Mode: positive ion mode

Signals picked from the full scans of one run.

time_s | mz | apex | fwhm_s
728 | 349.297 | 1.3e1 | 9
728 | 341.349 | 4.1e0 | 5
728 | 111.710 | 3.0e0 | 6
728 | 484.386 | 2.6e1 | 7
728 | 108.020 | 6.1e0 | 8
728 | 102.511 | 4.7e0 | 3
728 | 109.971 | 3.0e0 | 4
729 | 128.954 | 2.2e1 | 10
729 | 523.373 | 1.9e1 | 6
729 | 313.246 | 1.7e1 | 5
729 | 405.267 | 3.0e0 | 5
729 | 101.043 | 3.0e0 | 4
730 | 144.984 | 1.1e1 | 11
730 | 485.383 | 8.1e0 | 6
730 | 130.015 | 6.1e0 | 4
730 | 577.406 | 4.1e0 | 4
730 | 111.611 | 4.1e0 | 5
730 | 440.363 | 3.5e1 | 7
730 | 113.017 | 2.5e1 | 9
730 | 102.133 | 7.1e0 | 4
731 | 349.309 | 2.0e1 | 3
731 | 291.257 | 1.6e1 | 6
731 | 327.267 | 8.1e0 | 2
731 | 101.509 | 7.7e0 | 10
731 | 411.353 | 6.1e0 | 5
732 | 381.340 | 1.2e1 | 3
732 | 402.287 | 9.1e0 | 4
732 | 357.265 | 4.0e1 | 4
732 | 125.971 | 1.2e1 | 6
732 | 112.096 | 4.1e0 | 5
732 | 251.180 | 3.0e0 | 2
733 | 142.998 | 8.1e0 | 4
733 | 151.982 | 4.1e0 | 5
733 | 147.937 | 3.0e0 | 4
734 | 394.350 | 7.1e0 | 4
734 | 532.390 | 7.1e0 | 5
734 | 444.343 | 3.0e0 | 4
734 | 156.985 | 1.1e1 | 5
734 | 299.909 | 3.0e0 | 3
735 | 124.958 | 4.1e0 | 4
735 | 101.071 | 9.0e0 | 2
735 | 438.384 | 5.0e0 | 5
736 | 143.965 | 3.4e1 | 7
736 | 284.908 | 1.0e1 | 4
736 | 130.011 | 5.1e0 | 4
736 | 166.994 | 5.1e0 | 5
736 | 245.886 | 8.1e0 | 4
736 | 178.995 | 7.1e0 | 3
737 | 115.964 | 2.2e1 | 4
737 | 128.956 | 1.8e1 | 8
737 | 109.023 | 4.1e0 | 3
738 | 340.360 | 2.3e1 | 9
738 | 114.014 | 5.1e0 | 7
738 | 394.361 | 6.1e0 | 3
738 | 167.994 | 5.1e0 | 5
739 | 140.997 | 2.9e1 | 5
740 | 137.971 | 1.4e1 | 6
740 | 165.985 | 1.2e1 | 7
740 | 161.999 | 3.7e0 | 2
740 | 165.992 | 1.6e1 | 8
741 | 110.976 | 3.7e0 | 3
741 | 205.201 | 4.1e0 | 4
741 | 354.935 | 3.0e0 | 4
742 | 184.987 | 3.5e1 | 13
742 | 102.136 | 4.1e0 | 4
742 | 444.343 | 4.1e0 | 4
742 | 394.348 | 3.6e0 | 4
743 | 130.014 | 6.1e0 | 5
743 | 101.972 | 5.1e0 | 3
743 | 109.960 | 3.0e0 | 4
744 | 141.001 | 2.3e1 | 6
744 | 556.419 | 5.1e0 | 5
744 | 158.006 | 1.1e1 | 4
744 | 117.968 | 1.0e1 | 5
744 | 116.976 | 5.1e0 | 4
744 | 112.356 | 3.0e0 | 5
745 | 101.009 | 7.0e0 | 3
746 | 117.959 | 9.1e0 | 4
746 | 410.349 | 3.0e0 | 8
746 | 205.193 | 2.0e0 | 3
746 | 311.920 | 2.0e0 | 4
746 | 100.011 | 1.7e1 | 10
747 | 140.997 | 3.2e1 | 7
747 | 110.522 | 7.1e0 | 6
747 | 143.964 | 3.2e1 | 7
747 | 112.761 | 2.0e0 | 4
748 | 110.020 | 3.6e1 | 10
748 | 125.970 | 1.1e1 | 3
748 | 340.365 | 2.3e1 | 4
749 | 223.989 | 1.8e1 | 9
749 | 169.986 | 4.4e0 | 4
749 | 445.760 | 3.0e0 | 4
750 | 101.074 | 1.1e1 | 2
750 | 284.912 | 9.8e0 | 5
750 | 341.365 | 9.1e0 | 5
751 | 518.370 | 5.1e0 | 6
751 | 150.000 | 4.1e0 | 4
751 | 340.360 | 2.9e1 | 4
752 | 142.995 | 1.5e1 | 10
752 | 137.964 | 1.2e1 | 3
